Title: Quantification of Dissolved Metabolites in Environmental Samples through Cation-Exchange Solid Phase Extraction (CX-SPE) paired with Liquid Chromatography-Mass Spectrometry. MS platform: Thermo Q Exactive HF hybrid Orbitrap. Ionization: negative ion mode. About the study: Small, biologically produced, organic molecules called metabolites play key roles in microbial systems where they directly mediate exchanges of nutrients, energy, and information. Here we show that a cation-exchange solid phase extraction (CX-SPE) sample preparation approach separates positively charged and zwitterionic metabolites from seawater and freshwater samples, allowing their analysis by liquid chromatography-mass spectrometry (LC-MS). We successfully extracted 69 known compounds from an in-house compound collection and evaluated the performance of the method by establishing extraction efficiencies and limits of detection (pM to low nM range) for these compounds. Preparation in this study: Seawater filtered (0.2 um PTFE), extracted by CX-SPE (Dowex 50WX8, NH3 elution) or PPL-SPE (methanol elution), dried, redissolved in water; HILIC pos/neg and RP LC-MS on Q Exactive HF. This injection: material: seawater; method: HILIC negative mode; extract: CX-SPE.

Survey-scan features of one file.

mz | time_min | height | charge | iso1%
203.057 | 16.10 | 4.1e4 | - | -
176.057 | 16.10 | 3.9e4 | - | -
141.000 | 16.14 | 1.3e5 | - | -
232.084 | 16.14 | 3.8e4 | - | -
125.071 | 16.14 | 3.8e4 | - | -
255.100 | 16.14 | 3.6e4 | - | -
235.122 | 16.15 | 3.5e4 | - | -
238.891 | 16.17 | 4.2e4 | - | -
217.073 | 16.18 | 3.9e4 | - | -
196.903 | 16.20 | 6.8e4 | - | -
135.894 | 16.20 | 5.5e4 | - | -
212.015 | 16.20 | 5.0e4 | - | -
239.141 | 16.20 | 3.8e4 | - | -
117.928 | 16.22 | 2.9e5 | 1 | 12
272.884 | 16.22 | 1.7e5 | - | -
135.056 | 16.22 | 1.1e5 | - | -
118.926 | 16.22 | 8.0e4 | - | -
170.047 | 16.22 | 3.7e4 | - | -
93.045 | 16.22 | 3.5e4 | - | -
61.004 | 16.23 | 5.9e4 | - | -
61.036 | 16.23 | 5.5e4 | - | -
168.077 | 16.23 | 4.0e4 | - | -
195.906 | 16.25 | 2.2e5 | - | -
114.933 | 16.25 | 1.5e5 | - | -
108.056 | 16.25 | 1.1e5 | - | -
139.006 | 16.25 | 7.8e4 | - | -
137.054 | 16.25 | 3.9e4 | - | -
178.903 | 16.25 | 3.6e4 | - | -
99.925 | 16.27 | 1.3e5 | - | -
273.884 | 16.27 | 4.9e4 | - | -
135.019 | 16.27 | 4.3e4 | - | -
339.201 | 16.27 | 3.6e4 | - | -
244.875 | 16.27 | 3.5e4 | - | -
143.915 | 16.28 | 6.4e4 | - | -
192.911 | 16.30 | 8.8e4 | - | -
297.154 | 16.30 | 3.8e4 | - | -
136.891 | 16.32 | 8.9e4 | - | -
161.009 | 16.32 | 6.4e4 | - | -
84.044 | 16.33 | 4.2e4 | - | -
61.116 | 16.38 | 1.5e5 | - | -
172.071 | 16.38 | 4.0e4 | - | -
96.044 | 16.38 | 3.8e4 | - | -
141.000 | 16.41 | 1.6e5 | - | -
227.086 | 16.41 | 5.5e4 | - | -
125.899 | 16.41 | 5.3e4 | - | -
339.905 | 16.41 | 3.8e4 | - | -
61.004 | 16.41 | 3.8e4 | - | -
110.939 | 16.43 | 9.5e4 | - | -
136.942 | 16.46 | 1.4e5 | - | -
61.998 | 16.46 | 8.8e4 | - | -
122.035 | 16.48 | 2.8e5 | - | -
178.934 | 16.48 | 3.9e4 | - | -
242.105 | 16.50 | 4.2e4 | - | -
171.102 | 16.53 | 4.3e4 | - | -
185.046 | 16.53 | 4.1e4 | - | -
187.098 | 16.53 | 4.1e4 | - | -
108.039 | 16.55 | 7.0e4 | - | -
162.030 | 16.55 | 4.9e4 | - | -
241.085 | 16.55 | 4.2e4 | - | -
232.084 | 16.55 | 4.0e4 | - | -
440.861 | 16.55 | 3.5e4 | - | -
212.131 | 16.56 | 6.5e4 | - | -
124.000 | 16.56 | 4.6e4 | - | -
188.094 | 16.58 | 3.9e4 | - | -
137.054 | 16.61 | 4.4e4 | - | -
124.001 | 16.69 | 3.9e4 | - | -
61.116 | 16.71 | 1.2e5 | - | -
217.073 | 16.71 | 3.5e4 | - | -
131.993 | 16.74 | 5.5e4 | - | -
125.899 | 16.79 | 5.9e4 | - | -
61.017 | 16.83 | 1.3e5 | - | -
98.955 | 16.83 | 1.2e5 | - | -
198.954 | 16.83 | 1.1e5 | - | -
149.035 | 16.83 | 3.8e4 | - | -
123.067 | 16.83 | 3.7e4 | - | -
240.089 | 16.86 | 4.0e4 | - | -
339.201 | 16.86 | 3.6e4 | - | -
267.101 | 16.86 | 3.6e4 | - | -
227.084 | 16.89 | 3.8e4 | - | -
215.068 | 16.89 | 3.5e4 | - | -
178.073 | 16.91 | 3.5e4 | - | -
258.922 | 16.92 | 7.1e4 | - | -
112.003 | 16.94 | 4.0e4 | - | -
61.116 | 16.96 | 1.3e5 | - | -
158.016 | 16.97 | 4.1e4 | - | -
78.958 | 16.97 | 3.8e4 | - | -
212.017 | 16.99 | 5.1e4 | - | -
262.908 | 16.99 | 3.5e4 | - | -
220.936 | 17.01 | 6.1e4 | - | -
61.017 | 17.06 | 1.5e5 | - | -
141.000 | 17.09 | 1.3e5 | - | -
191.019 | 17.09 | 1.3e5 | - | -
143.035 | 17.09 | 4.8e4 | - | -
89.013 | 17.10 | 1.3e5 | - | -
232.084 | 17.10 | 5.5e4 | - | -
121.059 | 17.10 | 4.7e4 | - | -
244.084 | 17.10 | 4.4e4 | - | -
240.089 | 17.10 | 4.3e4 | - | -
97.003 | 17.10 | 4.3e4 | - | -
170.047 | 17.10 | 4.3e4 | - | -
61.116 | 17.12 | 1.3e5 | - | -
215.094 | 17.14 | 3.5e4 | - | -
127.050 | 17.15 | 1.0e5 | - | -
257.116 | 17.15 | 4.0e4 | - | -
61.116 | 17.17 | 1.2e5 | - | -
227.087 | 17.17 | 5.5e4 | - | -
73.016 | 17.19 | 4.1e4 | - | -
182.057 | 17.19 | 3.9e4 | - | -
122.054 | 17.19 | 3.9e4 | - | -
320.896 | 17.20 | 9.9e4 | - | -
212.132 | 17.22 | 6.3e4 | - | -
436.836 | 17.22 | 3.6e4 | - | -
360.889 | 17.24 | 6.0e4 | - | -
61.004 | 17.25 | 5.0e4 | - | -
172.071 | 17.25 | 4.0e4 | - | -
242.105 | 17.27 | 4.1e4 | - | -
227.093 | 17.27 | 3.8e4 | - | -
61.027 | 17.29 | 6.6e4 | - | -
272.884 | 17.29 | 4.0e4 | - | -
219.089 | 17.29 | 3.8e4 | - | -
246.898 | 17.29 | 3.6e4 | - | -
61.036 | 17.30 | 5.8e4 | - | -
257.116 | 17.30 | 4.1e4 | - | -
197.958 | 17.30 | 3.9e4 | - | -
215.094 | 17.30 | 3.8e4 | - | -
124.001 | 17.30 | 3.6e4 | - | -
61.009 | 17.32 | 3.6e4 | - | -
181.073 | 17.32 | 3.6e4 | - | -
118.926 | 17.35 | 3.6e4 | - | -
93.008 | 17.37 | 2.5e5 | - | -
104.024 | 17.37 | 8.5e4 | - | -
212.017 | 17.37 | 6.3e4 | - | -
199.074 | 17.37 | 5.7e4 | - | -
218.105 | 17.37 | 4.5e4 | - | -
260.929 | 17.37 | 4.5e4 | - | -
182.047 | 17.37 | 4.3e4 | - | -
190.062 | 17.37 | 4.1e4 | - | -
223.073 | 17.37 | 3.8e4 | - | -
192.077 | 17.37 | 3.7e4 | - | -
117.020 | 17.40 | 6.6e4 | - | -
212.130 | 17.40 | 6.1e4 | - | -
209.009 | 17.43 | 7.7e4 | - | -
138.987 | 17.43 | 4.1e4 | - | -
239.140 | 17.43 | 4.0e4 | - | -
115.014 | 17.47 | 4.5e4 | - | -
195.052 | 17.47 | 4.1e4 | - | -
125.899 | 17.48 | 4.8e4 | - | -
127.014 | 17.52 | 3.7e4 | - | -
61.116 | 17.55 | 1.3e5 | - | -
137.046 | 17.56 | 7.2e4 | - | -
199.074 | 17.56 | 4.7e4 | - | -
149.035 | 17.56 | 4.2e4 | - | -
156.041 | 17.63 | 3.7e4 | - | -
227.058 | 17.71 | 7.5e4 | - | -
61.998 | 17.71 | 6.8e4 | - | -
298.914 | 17.73 | 6.4e4 | - | -
377.984 | 17.73 | 3.8e4 | - | -
61.027 | 17.75 | 6.4e4 | - | -
125.035 | 17.78 | 2.1e5 | - | -
218.068 | 17.78 | 4.4e4 | - | -
101.060 | 17.80 | 1.6e5 | - | -
181.073 | 17.83 | 4.3e4 | - | -
267.101 | 17.83 | 4.1e4 | - | -
160.070 | 17.83 | 3.6e4 | - | -
157.086 | 17.84 | 4.7e4 | - | -
114.019 | 17.86 | 1.5e5 | - | -
182.057 | 17.86 | 3.7e4 | - | -
114.935 | 17.88 | 8.4e4 | - | -
119.024 | 17.89 | 1.6e5 | - | -
229.084 | 17.89 | 4.8e4 | - | -
98.965 | 17.89 | 3.5e4 | - | -
212.131 | 17.91 | 7.5e4 | - | -
61.017 | 17.93 | 1.0e5 | - | -
88.003 | 17.93 | 6.2e4 | - | -
124.001 | 17.93 | 3.8e4 | - | -
114.935 | 17.98 | 9.6e4 | - | -
212.018 | 17.99 | 6.8e4 | - | -
94.004 | 18.01 | 9.9e4 | - | -
119.035 | 18.01 | 4.4e4 | - | -
187.073 | 18.01 | 3.5e4 | - | -
88.039 | 18.06 | 4.2e4 | - | -
111.019 | 18.09 | 1.6e5 | - | -
96.056 | 18.09 | 1.4e5 | - | -
156.041 | 18.09 | 4.6e4 | - | -
61.009 | 18.09 | 4.5e4 | - | -
215.068 | 18.09 | 4.1e4 | - | -
121.040 | 18.11 | 2.6e5 | - | -
61.002 | 18.11 | 1.8e5 | - | -
91.021 | 18.11 | 1.1e5 | - | -
61.005 | 18.11 | 4.1e4 | - | -
240.089 | 18.11 | 4.0e4 | - | -
178.073 | 18.11 | 3.7e4 | - | -
117.020 | 18.12 | 6.7e4 | - | -
172.070 | 18.12 | 5.5e4 | - | -
189.041 | 18.12 | 4.4e4 | - | -
108.032 | 18.12 | 4.0e4 | - | -
170.047 | 18.12 | 3.9e4 | - | -
134.055 | 18.12 | 3.7e4 | - | -
61.027 | 18.14 | 7.3e4 | - | -
116.934 | 18.14 | 4.8e4 | - | -
